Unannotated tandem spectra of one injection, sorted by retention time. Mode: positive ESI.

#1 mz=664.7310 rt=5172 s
strong (>30%): 608.392
medium (5-30%): 647.786 646.758 609.384 607.450 552.415 352.376

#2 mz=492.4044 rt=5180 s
strong (>30%): 475.412 474.389 447.491 434.481
medium (5-30%): 483.964 483.277 450.516 433.266 432.373 408.081 407.001 374.261 269.262 250.273

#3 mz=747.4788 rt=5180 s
strong (>30%): 184.073
medium (5-30%): 747.485 465.231 463.216 185.078
weak (<5%): 738.480 286.727 174.984 125.001

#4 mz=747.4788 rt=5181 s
strong (>30%): 469.314
medium (5-30%): 730.566 606.603 301.150 183.993
weak (<5%): 704.545

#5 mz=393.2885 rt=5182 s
strong (>30%): 376.259 375.271 281.155
medium (5-30%): 309.237 280.254 263.287 262.210 151.092 150.056 149.114 114.155
weak (<5%): 169.086

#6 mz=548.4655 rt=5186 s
strong (>30%): 540.210 531.391 530.621 490.278 435.929
medium (5-30%): 500.466 492.320 488.350 474.348 463.298 418.318 407.206 385.421 305.172

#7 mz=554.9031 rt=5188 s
strong (>30%): 537.802
medium (5-30%): 538.699 536.642 497.372 470.346 469.365 354.360 313.219
weak (<5%): 495.390 298.273

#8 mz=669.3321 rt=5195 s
strong (>30%): 652.148 339.978 295.304
medium (5-30%): 650.832 552.707 436.166 277.294

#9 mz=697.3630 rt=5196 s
strong (>30%): 680.274 323.315
medium (5-30%): 680.918 679.109 661.639 580.722 573.741 566.530 552.644 340.130 311.320
weak (<5%): 577.655 324.279

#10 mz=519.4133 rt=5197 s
strong (>30%): 519.412 459.343
medium (5-30%): 508.215 503.274 502.522 501.479 461.259 447.502 445.389 433.939 299.108
weak (<5%): 425.310 416.473 269.286

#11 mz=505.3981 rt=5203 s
strong (>30%): 496.901 488.240 487.347 447.178 407.048
medium (5-30%): 489.397 446.294 429.250 420.459 373.364 369.119 277.082 213.208 193.173

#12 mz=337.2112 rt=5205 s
strong (>30%): 319.360
medium (5-30%): 320.198 294.328 280.144 267.314 253.304 245.787 225.256 201.200 197.139 193.093 165.082 161.180 119.017

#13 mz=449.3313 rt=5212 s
strong (>30%): 449.327 309.287 291.135 290.183 142.137 141.115 85.096
medium (5-30%): 432.222 431.372 393.095 307.233 289.120 149.039 143.151

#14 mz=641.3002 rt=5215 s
strong (>30%): 624.356 267.240
medium (5-30%): 623.627 524.709 339.956

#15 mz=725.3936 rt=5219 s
strong (>30%): 708.616 707.802 666.579 608.825 365.331 351.401
medium (5-30%): 667.752 640.544 627.711 594.812 542.560 364.406 362.434 340.124

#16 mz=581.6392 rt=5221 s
strong (>30%): 581.641
medium (5-30%): 562.627 324.363 296.331
weak (<5%): 563.633 353.398 352.394 325.367 300.328 297.335 268.299

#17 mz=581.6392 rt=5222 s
strong (>30%): 581.638
medium (5-30%): 563.615 562.632
weak (<5%): 564.661 525.239 352.376 313.336 312.295 303.215 301.146 296.345

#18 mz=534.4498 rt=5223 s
strong (>30%): 474.871
medium (5-30%): 492.876 484.768 475.870 415.859 372.845 347.923 322.914 304.901 300.910 296.330 288.908 271.245 128.141

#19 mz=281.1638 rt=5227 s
strong (>30%): 151.028 150.027 149.024
medium (5-30%): 274.759 272.825 248.097 241.988 217.184 97.852 95.086

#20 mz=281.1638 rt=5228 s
strong (>30%): 207.062 206.103
medium (5-30%): 264.186 263.326 245.274 205.166 151.101 150.006 149.071

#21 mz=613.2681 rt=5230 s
strong (>30%): 596.452 239.266
medium (5-30%): 595.681 358.035 357.200 339.991

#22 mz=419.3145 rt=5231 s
strong (>30%): 275.180 261.142
medium (5-30%): 402.295 401.418 363.289 335.215 306.949 293.175 289.220 284.034 273.931 167.073 149.109 113.118

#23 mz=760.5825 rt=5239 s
strong (>30%): 184.026
medium (5-30%): 619.707
weak (<5%): 743.672 701.645

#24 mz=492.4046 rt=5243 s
strong (>30%): 475.399 474.575 447.389 434.315 433.406 432.128 357.305 239.188
medium (5-30%): 483.940 449.355 410.271 407.058 360.191 295.120

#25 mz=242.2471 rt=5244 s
strong (>30%): 184.226 183.151 181.963 143.096
medium (5-30%): 225.231 200.063 180.995

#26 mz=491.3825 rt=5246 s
strong (>30%): 483.052 474.422 473.484 435.347
medium (5-30%): 475.455 431.114 418.413 403.289 379.367 357.223 351.295 281.293 255.312 191.224

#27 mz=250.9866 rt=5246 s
strong (>30%): 250.987 241.987
medium (5-30%): 223.976

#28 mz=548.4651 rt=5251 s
strong (>30%): 548.469 531.479 530.566
medium (5-30%): 539.870 532.391 506.364 491.592 490.462 488.216 463.281 435.433 414.937 408.184 265.184

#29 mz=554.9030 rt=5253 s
strong (>30%): 537.836
medium (5-30%): 536.861 495.008 470.480 469.316
weak (<5%): 496.509

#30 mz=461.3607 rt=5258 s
strong (>30%): 321.208 307.216 303.148 289.140 155.134 141.144 99.118 85.104
medium (5-30%): 302.256 149.064 113.132 83.119

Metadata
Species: Homo sapiens
Acquired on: LTQ Orbitrap Velos
Preparation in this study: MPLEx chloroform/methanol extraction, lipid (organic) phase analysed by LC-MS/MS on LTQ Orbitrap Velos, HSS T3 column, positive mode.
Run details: treatment: icMERS-CoV infection; method: lipidomics, positive mode, HSS T3 column, LTQ Orbitrap Velos; time: 0 h; material: primary human microvascular endothelial cells; extract: MPLEx chloroform phase (lipids)
Data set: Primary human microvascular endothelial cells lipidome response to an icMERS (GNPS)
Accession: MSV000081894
